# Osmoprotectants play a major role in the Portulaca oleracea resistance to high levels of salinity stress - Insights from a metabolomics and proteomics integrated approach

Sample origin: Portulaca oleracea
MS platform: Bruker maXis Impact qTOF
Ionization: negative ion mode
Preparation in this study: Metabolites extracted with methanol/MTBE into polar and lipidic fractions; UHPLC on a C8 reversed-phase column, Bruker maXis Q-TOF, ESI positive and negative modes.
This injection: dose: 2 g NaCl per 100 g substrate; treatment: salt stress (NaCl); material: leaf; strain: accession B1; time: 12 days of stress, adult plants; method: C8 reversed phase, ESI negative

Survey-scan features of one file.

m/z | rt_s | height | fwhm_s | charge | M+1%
826.9 | 5 | 4.9e3 | 1 | - | -
114.0 | 5 | 1.6e3 | 4 | - | -
521.9 | 5 | 2.7e3 | 4 | - | -
997.3 | 5 | 1.0e3 | 2 | - | -
311.2 | 5 | 5.8e2 | 2 | - | -
384.9 | 5 | 5.6e4 | 4 | - | -
207.0 | 5 | 2.2e3 | 3 | - | -
316.9 | 6 | 9.2e4 | 4 | 1 | 3
181.0 | 6 | 2.0e4 | 4 | - | -
962.8 | 6 | 4.2e3 | 2 | 1 | 19
827.9 | 6 | 1.0e3 | 3 | - | -
759.4 | 6 | 9.1e2 | 3 | - | -
249.0 | 6 | 7.9e4 | 4 | 1 | 3
113.0 | 6 | 7.8e4 | 4 | - | -
452.9 | 6 | 4.9e4 | 4 | 1 | 7
520.9 | 6 | 4.3e4 | 4 | - | -
588.9 | 6 | 4.0e4 | 4 | 1 | 7
724.9 | 6 | 1.9e4 | 2 | 1 | 9
860.8 | 6 | 1.4e4 | 3 | 1 | 13
963.3 | 6 | 1.7e3 | 3 | - | -
656.9 | 6 | 2.3e4 | 4 | 1 | 8
928.8 | 6 | 9.3e3 | 3 | 1 | 14
894.8 | 6 | 5.3e3 | 3 | 1 | 17
385.9 | 6 | 2.6e3 | 3 | 1 | 35
929.3 | 6 | 1.7e3 | 3 | - | -
792.9 | 7 | 2.1e4 | 4 | 1 | 9
996.8 | 7 | 6.6e3 | 3 | - | -
826.9 | 7 | 5.8e3 | 2 | - | -
962.8 | 7 | 3.8e3 | 1 | 1 | 21
758.9 | 7 | 3.3e3 | 3 | - | -
895.3 | 7 | 2.0e3 | 3 | - | -
861.3 | 7 | 1.8e3 | 3 | - | -
793.4 | 7 | 1.6e3 | 3 | - | -
319.0 | 7 | 1.3e3 | 3 | - | -
827.4 | 7 | 1.6e3 | 4 | - | -
179.0 | 7 | 5.5e2 | 3 | - | -
522.9 | 7 | 7.9e2 | 3 | - | -
97.0 | 18 | 9.1e2 | 34 | - | -
113.0 | 20 | 5.8e2 | 3 | - | -
113.0 | 25 | 5.5e2 | 2 | - | -
113.0 | 37 | 5.3e2 | 3 | - | -
235.9 | 42 | 1.9e3 | 2 | - | -
500.9 | 44 | 2.4e4 | 2 | - | -
618.9 | 45 | 2.0e3 | 4 | - | -
959.3 | 45 | 7.3e2 | 3 | - | -
388.9 | 45 | 1.2e4 | 4 | 1 | 24
730.9 | 45 | 2.9e3 | 3 | 1 | 52
277.0 | 45 | 1.7e3 | 4 | - | -
729.9 | 45 | 1.6e3 | 3 | - | -
959.8 | 45 | 1.2e3 | 3 | 1 | 79
958.8 | 45 | 1.2e3 | 4 | - | -
902.3 | 45 | 9.8e2 | 3 | 1 | 67
845.4 | 45 | 9.2e2 | 3 | 1 | 85
273.0 | 45 | 1.2e5 | 3 | 1 | 22
159.0 | 45 | 2.5e4 | 4 | 1 | 11
502.9 | 45 | 1.9e4 | 3 | 1 | 33
501.9 | 45 | 1.5e4 | 4 | - | -
614.9 | 45 | 6.5e3 | 3 | - | -
843.9 | 45 | 1.3e3 | 3 | - | -
132.0 | 45 | 8.7e2 | 5 | - | -
957.8 | 45 | 7.7e2 | 2 | - | -
787.9 | 45 | 7.2e2 | 2 | - | -
842.9 | 45 | 6.7e2 | 2 | - | -
386.9 | 46 | 2.7e4 | 4 | 1 | 36
115.0 | 46 | 1.0e4 | 5 | 1 | 14
616.9 | 46 | 6.3e3 | 3 | 1 | 43
615.9 | 46 | 4.6e3 | 4 | - | -
131.0 | 46 | 4.2e3 | 5 | - | -
728.9 | 46 | 1.9e3 | 4 | - | -
845.9 | 46 | 1.5e3 | 3 | 1 | 72
901.4 | 46 | 9.5e2 | 2 | - | -
844.4 | 46 | 8.4e2 | 2 | - | -
902.8 | 46 | 7.6e2 | 3 | - | -
901.8 | 46 | 6.9e2 | 3 | - | -
844.9 | 46 | 1.5e3 | 3 | - | -
390.9 | 46 | 1.5e3 | 5 | - | -
472.9 | 46 | 7.4e2 | 3 | - | -
410.9 | 49 | 5.4e3 | 2 | - | -
242.9 | 49 | 4.3e3 | 1 | - | -
326.9 | 49 | 4.0e3 | 2 | - | -
394.9 | 49 | 2.5e3 | 1 | - | -
227.0 | 49 | 1.6e3 | 1 | - | -
310.9 | 49 | 1.3e3 | 2 | - | -
328.9 | 49 | 1.3e3 | 2 | - | -
412.9 | 49 | 1.2e3 | 2 | - | -
532.8 | 49 | 2.7e3 | 1 | - | -
784.7 | 50 | 1.1e3 | 3 | - | -
432.9 | 50 | 1.0e3 | 3 | - | -
235.9 | 50 | 9.3e2 | 5 | - | -
868.6 | 50 | 8.6e2 | 2 | - | -
548.8 | 50 | 5.5e3 | 3 | - | -
298.9 | 50 | 2.6e3 | 3 | - | -
716.7 | 50 | 1.9e3 | 2 | - | -
366.9 | 50 | 1.4e3 | 3 | - | -
348.9 | 50 | 1.3e3 | 3 | - | -
600.8 | 50 | 9.4e2 | 2 | - | -
516.8 | 50 | 9.1e2 | 2 | - | -
296.9 | 50 | 1.5e4 | 3 | - | -
113.0 | 50 | 7.0e3 | 3 | - | -
464.8 | 50 | 7.0e3 | 3 | - | -
364.9 | 50 | 6.0e3 | 3 | - | -
448.8 | 50 | 4.0e3 | 3 | - | -
212.9 | 50 | 3.5e3 | 4 | - | -
532.8 | 50 | 3.4e3 | 2 | - | -
632.7 | 50 | 3.0e3 | 3 | - | -
700.7 | 50 | 1.5e3 | 2 | - | -
618.8 | 50 | 1.4e3 | 2 | - | -
264.9 | 50 | 1.3e3 | 3 | - | -
634.7 | 50 | 1.3e3 | 3 | - | -
800.6 | 50 | 1.3e3 | 2 | - | -
534.8 | 50 | 1.2e3 | 2 | - | -
282.9 | 50 | 1.1e3 | 3 | - | -
450.8 | 50 | 1.1e3 | 3 | - | -
952.6 | 50 | 8.2e2 | 1 | - | -
870.6 | 50 | 7.6e2 | 2 | - | -
786.7 | 50 | 6.8e2 | 2 | - | -
884.6 | 50 | 6.5e2 | 2 | - | -
129.0 | 51 | 2.7e4 | 3 | 1 | 3
380.8 | 51 | 1.1e4 | 3 | - | -
280.9 | 51 | 7.3e3 | 3 | - | -
466.8 | 51 | 2.5e3 | 3 | - | -
382.8 | 51 | 2.5e3 | 3 | - | -
196.9 | 51 | 2.3e3 | 4 | - | -
616.8 | 51 | 2.3e3 | 3 | - | -
550.8 | 51 | 1.8e3 | 3 | - | -
802.6 | 51 | 1.1e3 | 2 | - | -
718.7 | 51 | 7.4e2 | 3 | - | -
207.0 | 52 | 1.5e3 | 3 | - | -
225.1 | 54 | 2.0e3 | 2 | - | -
104.0 | 54 | 1.7e3 | 2 | - | -
179.1 | 54 | 7.7e2 | 1 | - | -
132.0 | 55 | 5.8e3 | 3 | - | -
232.9 | 55 | 1.5e3 | 2 | - | -
330.9 | 55 | 1.7e3 | 2 | - | -
333.1 | 55 | 2.8e4 | 3 | 1 | 6
428.9 | 55 | 1.6e3 | 2 | - | -
308.9 | 55 | 7.3e2 | 3 | - | -
97.0 | 56 | 5.7e4 | 6 | - | -
79.0 | 56 | 5.3e4 | 3 | - | -
259.0 | 56 | 4.7e3 | 4 | - | -
194.9 | 56 | 1.8e4 | 2 | - | -
431.0 | 56 | 3.1e3 | 3 | - | -
529.0 | 56 | 2.0e3 | 2 | - | -
455.0 | 56 | 9.1e2 | 2 | - | -
292.9 | 56 | 1.7e4 | 2 | - | -
390.9 | 56 | 7.2e3 | 2 | - | -
176.9 | 56 | 6.0e3 | 3 | - | -
357.0 | 56 | 3.6e3 | 2 | - | -
488.9 | 56 | 2.4e3 | 2 | - | -
99.0 | 57 | 1.3e3 | 6 | - | -
586.9 | 57 | 9.6e2 | 2 | - | -
146.0 | 58 | 1.9e3 | 3 | - | -
187.0 | 59 | 1.0e4 | 3 | - | -
91.0 | 59 | 8.6e2 | 3 | - | -
195.1 | 59 | 2.1e3 | 4 | - | -
290.1 | 59 | 1.2e3 | 3 | - | -
413.1 | 59 | 1.2e3 | 2 | - | -
291.1 | 59 | 5.3e3 | 3 | 1 | 12
289.0 | 59 | 9.6e2 | 2 | - | -
277.0 | 59 | 6.8e2 | 2 | - | -
89.0 | 60 | 1.1e5 | 4 | 1 | 2
185.0 | 60 | 2.4e3 | 4 | - | -
355.1 | 60 | 1.7e3 | 5 | - | -
103.9 | 60 | 1.4e3 | 3 | - | -
309.1 | 60 | 8.6e2 | 2 | - | -
183.9 | 60 | 5.6e2 | 3 | - | -
87.9 | 60 | 4.8e3 | 4 | - | -
427.1 | 60 | 4.4e3 | 3 | - | -
231.9 | 60 | 2.8e3 | 4 | - | -
426.1 | 60 | 1.2e3 | 2 | - | -
202.9 | 60 | 1.1e3 | 10 | - | -
397.1 | 60 | 1.1e3 | 3 | - | -
165.0 | 60 | 9.7e2 | 4 | - | -
383.1 | 60 | 9.0e2 | 3 | - | -
307.0 | 60 | 2.7e3 | 4 | - | -
187.9 | 60 | 2.0e3 | 4 | - | -
235.0 | 60 | 1.5e3 | 2 | - | -
193.1 | 60 | 1.1e3 | 4 | - | -
209.0 | 61 | 3.8e4 | 3 | 1 | 5
191.0 | 61 | 3.8e3 | 4 | - | -
85.0 | 61 | 1.6e3 | 3 | - | -
351.9 | 61 | 7.8e2 | 4 | - | -
239.1 | 61 | 9.4e2 | 2 | - | -
245.0 | 62 | 9.0e3 | 3 | 1 | 8
179.1 | 62 | 7.9e2 | 3 | - | -
300.0 | 62 | 7.7e2 | 5 | - | -
149.0 | 62 | 7.7e2 | 2 | - | -
223.0 | 63 | 3.2e3 | 3 | - | -
89.0 | 63 | 8.5e2 | 2 | - | -
517.1 | 64 | 1.5e3 | 3 | - | -
457.1 | 65 | 7.9e2 | 2 | - | -
221.0 | 66 | 1.2e3 | 5 | - | -
535.0 | 70 | 9.2e2 | 3 | - | -
191.1 | 70 | 8.9e2 | 2 | - | -
565.0 | 70 | 3.9e3 | 3 | 1 | 17
283.1 | 71 | 3.2e3 | 3 | - | -
387.1 | 71 | 1.8e4 | 1 | 1 | 14
341.1 | 72 | 7.4e4 | 3 | 1 | 10
431.1 | 72 | 9.7e3 | 3 | 1 | 14
683.2 | 72 | 4.2e3 | 2 | 1 | 20
515.1 | 72 | 3.9e3 | 3 | - | -
313.1 | 72 | 3.3e3 | 3 | - | -
439.1 | 72 | 2.8e3 | 3 | - | -
347.0 | 72 | 1.5e3 | 4 | - | -
377.1 | 72 | 1.3e3 | 3 | - | -
484.0 | 73 | 8.8e2 | 4 | - | -
173.0 | 74 | 3.3e3 | 8 | - | -
365.0 | 74 | 6.3e2 | 4 | - | -
129.0 | 74 | 1.1e3 | 14 | - | -
113.0 | 74 | 9.7e2 | 9 | - | -
149.0 | 76 | 5.1e3 | 7 | - | -
281.0 | 76 | 1.1e3 | 8 | - | -
79.0 | 77 | 7.8e2 | 5 | - | -
191.0 | 79 | 1.1e3 | 10 | - | -
388.1 | 80 | 6.6e2 | 2 | - | -
113.0 | 81 | 6.2e2 | 3 | - | -
484.0 | 81 | 6.7e2 | 3 | - | -
289.0 | 85 | 1.6e3 | 7 | - | -
87.0 | 86 | 1.1e3 | 6 | - | -
134.0 | 86 | 3.4e3 | 5 | - | -
116.0 | 86 | 1.7e3 | 7 | - | -
319.9 | 86 | 1.2e3 | 5 | - | -
135.0 | 86 | 8.6e2 | 5 | - | -
89.0 | 87 | 3.2e3 | 5 | - | -
275.9 | 87 | 6.3e2 | 4 | - | -
321.0 | 87 | 7.2e2 | 5 | - | -
305.0 | 87 | 4.9e2 | 2 | - | -
133.0 | 87 | 1.0e5 | 6 | - | -
115.0 | 87 | 3.5e4 | 5 | - | -
275.0 | 87 | 9.9e2 | 7 | - | -
173.0 | 89 | 1.5e3 | 6 | - | -
191.0 | 90 | 6.0e3 | 6 | - | -
111.0 | 90 | 7.2e2 | 3 | - | -
549.2 | 94 | 6.6e2 | 3 | - | -
281.1 | 96 | 1.7e3 | 3 | - | -
175.0 | 100 | 2.9e3 | 6 | - | -
89.0 | 100 | 8.9e2 | 11 | - | -
549.2 | 101 | 9.8e2 | 4 | - | -
503.2 | 101 | 7.1e2 | 4 | - | -
173.0 | 102 | 1.3e3 | 7 | - | -
643.2 | 103 | 1.9e3 | 4 | - | -
101.0 | 106 | 1.2e3 | 6 | - | -
145.0 | 106 | 1.8e3 | 6 | - | -
297.1 | 113 | 6.7e2 | 3 | - | -
603.2 | 118 | 8.9e2 | 7 | - | -
97.0 | 136 | 7.8e2 | 17 | - | -
328.1 | 136 | 5.7e2 | 2 | - | -
306.1 | 138 | 6.0e3 | 6 | 1 | 16
337.1 | 143 | 8.8e2 | 8 | - | -
421.0 | 150 | 9.9e2 | 10 | - | -
405.0 | 150 | 3.6e3 | 3 | - | -
406.0 | 151 | 8.0e2 | 4 | - | -
147.0 | 152 | 8.8e2 | 6 | - | -
97.0 | 152 | 8.2e2 | 3 | - | -
155.0 | 152 | 7.9e2 | 5 | - | -
191.0 | 153 | 1.6e5 | 8 | 1 | 5
129.0 | 153 | 6.6e3 | 8 | - | -
405.0 | 153 | 4.8e3 | 4 | - | -
383.0 | 153 | 1.2e3 | 11 | - | -
407.0 | 153 | 6.4e2 | 4 | - | -
131.0 | 153 | 2.4e3 | 7 | - | -
101.0 | 153 | 9.6e2 | 8 | - | -
111.0 | 153 | 6.0e4 | 7 | 1 | 4
173.0 | 153 | 6.1e3 | 8 | - | -
85.0 | 153 | 6.0e3 | 7 | - | -
436.0 | 153 | 4.4e3 | 9 | 1 | 26
87.0 | 154 | 9.8e3 | 7 | - | -
193.0 | 154 | 2.1e3 | 7 | - | -
405.0 | 155 | 3.7e3 | 4 | - | -
97.0 | 158 | 6.4e2 | 3 | - | -
152.1 | 159 | 1.0e3 | 3 | - | -
203.0 | 165 | 6.3e3 | 8 | 1 | 11
97.0 | 166 | 7.8e2 | 5 | - | -
297.1 | 169 | 6.6e2 | 2 | - | -
97.0 | 195 | 6.9e2 | 3 | - | -
166.1 | 217 | 6.3e3 | 10 | 1 | 16
97.0 | 249 | 7.1e2 | 19 | - | -
113.0 | 271 | 6.2e2 | 27 | - | -
97.0 | 286 | 7.0e2 | 11 | - | -
540.1 | 290 | 8.9e2 | 2 | - | -
113.0 | 292 | 7.4e2 | 12 | - | -
513.1 | 304 | 1.4e3 | 7 | - | -
113.0 | 321 | 7.5e2 | 24 | - | -
645.2 | 322 | 9.5e2 | 3 | - | -
329.1 | 336 | 8.5e2 | 2 | - | -
113.0 | 336 | 6.2e2 | 3 | - | -
645.2 | 340 | 8.6e2 | 4 | - | -
777.2 | 346 | 9.8e2 | 2 | - | -
309.1 | 346 | 9.5e2 | 5 | - | -
113.0 | 348 | 7.9e2 | 7 | - | -
347.1 | 349 | 7.6e2 | 2 | - | -
301.1 | 352 | 1.1e3 | 6 | - | -
401.1 | 352 | 9.0e2 | 3 | - | -
164.1 | 356 | 1.0e3 | 4 | - | -
777.2 | 358 | 8.6e2 | 2 | - | -
301.1 | 358 | 3.4e3 | 4 | - | -
371.1 | 359 | 8.0e2 | 3 | - | -
209.0 | 359 | 9.2e2 | 4 | - | -
409.0 | 373 | 1.1e3 | 3 | - | -
242.1 | 376 | 1.3e3 | 3 | - | -
200.1 | 376 | 9.6e2 | 3 | - | -
315.1 | 381 | 3.3e3 | 4 | - | -
353.1 | 382 | 1.2e3 | 4 | - | -
293.1 | 382 | 1.3e3 | 3 | - | -
218.1 | 382 | 9.1e2 | 1 | - | -
477.2 | 383 | 1.0e3 | 3 | - | -
401.1 | 384 | 1.0e3 | 3 | - | -
291.1 | 384 | 6.9e2 | 1 | - | -
331.1 | 386 | 2.3e3 | 3 | - | -
329.1 | 387 | 1.4e3 | 3 | - | -
209.0 | 387 | 1.3e3 | 4 | - | -
371.1 | 387 | 1.8e3 | 4 | - | -
293.1 | 390 | 2.2e3 | 3 | - | -
153.1 | 390 | 1.7e3 | 4 | - | -
353.1 | 390 | 1.9e3 | 3 | - | -
399.1 | 392 | 5.8e2 | 3 | - | -
113.0 | 392 | 1.0e3 | 31 | - | -
653.2 | 393 | 1.5e3 | 3 | - | -
315.1 | 393 | 1.3e5 | 4 | 1 | 11
631.2 | 393 | 1.8e4 | 3 | 1 | 20
351.1 | 393 | 5.0e3 | 5 | - | -
361.1 | 393 | 9.9e2 | 4 | - | -
383.1 | 394 | 1.6e3 | 6 | - | -
355.1 | 396 | 7.8e2 | 3 | - | -
313.1 | 398 | 8.6e2 | 3 | - | -
371.1 | 399 | 3.0e3 | 4 | - | -
209.0 | 399 | 1.4e3 | 9 | - | -
191.0 | 399 | 8.8e2 | 6 | - | -
209.0 | 400 | 3.0e3 | 5 | - | -
165.0 | 403 | 6.7e2 | 3 | - | -
451.2 | 406 | 1.4e3 | 3 | - | -
409.2 | 410 | 3.2e3 | 4 | 1 | 28
449.2 | 410 | 9.8e2 | 3 | - | -
341.1 | 413 | 1.5e3 | 4 | - | -
337.1 | 415 | 7.2e2 | 3 | - | -
355.1 | 415 | 1.0e3 | 4 | - | -
429.2 | 416 | 1.3e3 | 3 | - | -
271.1 | 416 | 8.4e2 | 4 | - | -
209.0 | 416 | 9.6e2 | 8 | - | -
116.1 | 416 | 5.9e2 | 2 | - | -
203.1 | 417 | 1.9e4 | 4 | 1 | 12
371.1 | 417 | 6.4e2 | 4 | - | -
345.1 | 420 | 1.7e3 | 4 | - | -
385.1 | 420 | 5.8e2 | 2 | - | -
299.1 | 421 | 2.8e3 | 4 | 1 | 22
191.0 | 421 | 7.6e2 | 3 | - | -
409.2 | 421 | 2.2e3 | 4 | - | -
341.1 | 422 | 7.7e2 | 2 | - | -
355.1 | 422 | 1.4e3 | 4 | - | -
285.1 | 423 | 3.2e3 | 4 | - | -
447.2 | 425 | 4.8e3 | 3 | 1 | 20
437.2 | 425 | 1.1e3 | 3 | - | -
339.1 | 427 | 1.1e3 | 3 | - | -
337.1 | 430 | 5.6e2 | 1 | - | -
355.1 | 432 | 9.0e2 | 3 | - | -
191.0 | 434 | 1.4e3 | 11 | - | -
355.1 | 435 | 3.8e3 | 8 | 1 | 16
209.0 | 435 | 2.0e3 | 4 | - | -
377.0 | 436 | 7.2e2 | 2 | - | -
209.0 | 440 | 1.1e3 | 3 | - | -
341.1 | 440 | 9.1e2 | 5 | - | -
357.1 | 441 | 8.1e2 | 2 | - | -
439.2 | 442 | 1.1e3 | 4 | - | -
401.2 | 445 | 1.4e3 | 3 | - | -
447.2 | 445 | 8.1e2 | 2 | - | -
415.2 | 445 | 9.4e3 | 3 | 1 | 18
191.1 | 446 | 8.6e2 | 4 | - | -
353.1 | 447 | 1.5e3 | 4 | - | -
191.0 | 449 | 1.2e3 | 8 | - | -
385.1 | 451 | 2.0e3 | 7 | - | -
209.0 | 451 | 8.4e2 | 4 | - | -
348.1 | 452 | 1.0e4 | 3 | 1 | 22
304.1 | 452 | 4.7e3 | 3 | - | -
399.2 | 452 | 2.6e3 | 4 | - | -
207.1 | 453 | 1.7e4 | 3 | 1 | 9
416.1 | 453 | 1.2e3 | 4 | - | -
351.1 | 454 | 1.5e3 | 3 | - | -
387.2 | 454 | 3.3e3 | 4 | 1 | 29
209.0 | 459 | 9.4e2 | 6 | - | -
191.0 | 460 | 6.5e2 | 3 | - | -
356.1 | 462 | 1.5e3 | 2 | - | -
433.2 | 462 | 4.4e3 | 4 | 1 | 18
355.1 | 463 | 1.1e4 | 3 | - | -
193.1 | 463 | 2.2e3 | 4 | - | -
565.2 | 463 | 7.8e2 | 2 | - | -
391.2 | 465 | 1.3e3 | 4 | - | -
387.2 | 466 | 8.5e3 | 6 | 1 | 20
431.2 | 466 | 5.7e3 | 4 | 1 | 22
421.2 | 467 | 5.9e2 | 2 | - | -
165.0 | 467 | 1.9e3 | 10 | - | -
341.1 | 468 | 1.3e3 | 4 | - | -
385.1 | 471 | 7.5e2 | 4 | - | -
121.0 | 471 | 1.2e3 | 14 | - | -
502.1 | 471 | 2.1e3 | 3 | - | -
501.6 | 472 | 2.8e3 | 3 | 1 | 32
385.1 | 472 | 9.4e2 | 3 | - | -
431.2 | 474 | 3.2e3 | 5 | 1 | 26
421.2 | 474 | 6.9e2 | 3 | - | -
305.1 | 475 | 8.7e2 | 2 | - | -
355.1 | 476 | 8.4e2 | 2 | - | -
